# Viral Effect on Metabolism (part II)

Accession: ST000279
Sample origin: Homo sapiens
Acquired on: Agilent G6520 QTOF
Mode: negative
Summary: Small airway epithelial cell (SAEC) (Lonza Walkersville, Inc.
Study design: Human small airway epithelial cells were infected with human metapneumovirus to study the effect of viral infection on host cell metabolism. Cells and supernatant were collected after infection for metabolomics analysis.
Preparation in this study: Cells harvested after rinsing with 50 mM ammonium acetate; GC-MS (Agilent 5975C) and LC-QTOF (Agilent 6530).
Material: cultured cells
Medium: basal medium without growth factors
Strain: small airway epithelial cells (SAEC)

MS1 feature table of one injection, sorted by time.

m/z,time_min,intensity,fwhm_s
297.026,25.51,1.2e3,20
195.033,25.55,9.7e2,9
263.035,25.55,8.9e2,15
374.858,25.55,8.4e2,23
249.023,25.56,1.8e3,28
354.855,25.56,1.0e3,116
287.913,25.58,8.7e2,12
253.218,25.58,8.4e2,58
448.270,25.60,8.5e2,30
473.277,25.61,1.1e3,12
1034.991,25.63,9.2e2,166
413.875,25.63,8.4e2,16
311.901,25.65,1.2e3,113
202.052,25.65,8.8e2,28
391.247,25.65,8.4e2,28
115.077,25.66,8.1e2,13
196.995,25.68,1.0e3,10
291.100,25.68,8.4e2,9
254.955,25.68,8.0e2,19
270.931,25.68,8.0e2,13
435.284,25.70,1.3e3,49
325.019,25.70,9.0e2,18
168.964,25.71,1.2e3,21
253.068,25.73,1.2e3,22
450.314,25.73,8.2e2,26
195.031,25.75,1.0e3,16
412.823,25.76,1.8e3,220
263.040,25.76,1.2e3,19
432.262,25.76,8.9e2,12
345.008,25.78,9.4e2,10
457.831,25.78,8.7e2,26
416.872,25.78,7.9e2,22
209.069,25.80,1.4e3,9
196.904,25.80,1.4e3,16
191.021,25.80,9.4e2,71
176.975,25.80,8.5e2,15
312.901,25.81,1.4e3,35
248.972,25.83,1.6e3,53
314.880,25.83,9.8e2,8
552.820,25.83,8.6e2,7
284.268,25.86,1.5e3,37
430.834,25.88,1.1e3,65
198.998,25.88,1.0e3,28
448.985,25.95,1.1e3,95
196.993,25.95,9.5e2,15
112.986,25.95,9.4e2,21
195.941,25.95,9.2e2,8
374.854,25.95,7.9e2,27
168.967,25.96,1.0e3,12
176.975,25.96,8.5e2,10
535.807,25.98,1.1e3,42
494.938,25.98,9.5e2,65
475.306,25.98,8.6e2,7
297.028,26.00,1.2e3,46
254.022,26.00,9.5e2,102
432.267,26.00,9.2e2,15
276.929,26.00,7.9e2,17
318.887,26.01,1.5e3,49
434.970,26.01,1.5e3,223
325.023,26.01,8.5e2,10
441.870,26.01,8.3e2,30
204.913,26.01,7.8e2,21
430.834,26.03,9.3e2,39
286.049,26.03,8.3e2,11
216.919,26.05,1.1e3,59
195.035,26.08,9.5e2,18
167.025,26.08,8.5e2,14
578.814,26.10,1.2e3,53
330.999,26.10,1.1e3,17
552.816,26.10,9.1e2,39
536.810,26.10,8.5e2,11
275.106,26.11,1.3e3,88
330.994,26.11,1.2e3,15
253.070,26.11,1.2e3,17
132.996,26.11,1.1e3,29
270.933,26.11,9.0e2,10
442.871,26.11,8.6e2,10
312.903,26.15,9.7e2,16
254.959,26.15,8.2e2,9
168.963,26.16,1.0e3,9
196.996,26.16,9.7e2,9
94.981,26.16,9.4e2,75
263.038,26.20,1.1e3,55
450.316,26.20,8.6e2,7
312.897,26.21,1.1e3,8
255.023,26.21,1.0e3,42
202.055,26.21,9.2e2,16
494.941,26.21,7.9e2,14
457.831,26.23,7.9e2,29
260.919,26.25,1.5e3,53
391.242,26.26,9.5e2,17
807.989,26.26,7.9e2,65
196.905,26.28,1.5e3,38
517.852,26.28,9.1e2,40
196.993,26.28,8.4e2,10
116.998,26.30,1.2e3,18
198.908,26.31,8.4e2,27
312.902,26.33,1.2e3,6
155.060,26.33,1.2e3,267
270.933,26.33,9.7e2,23
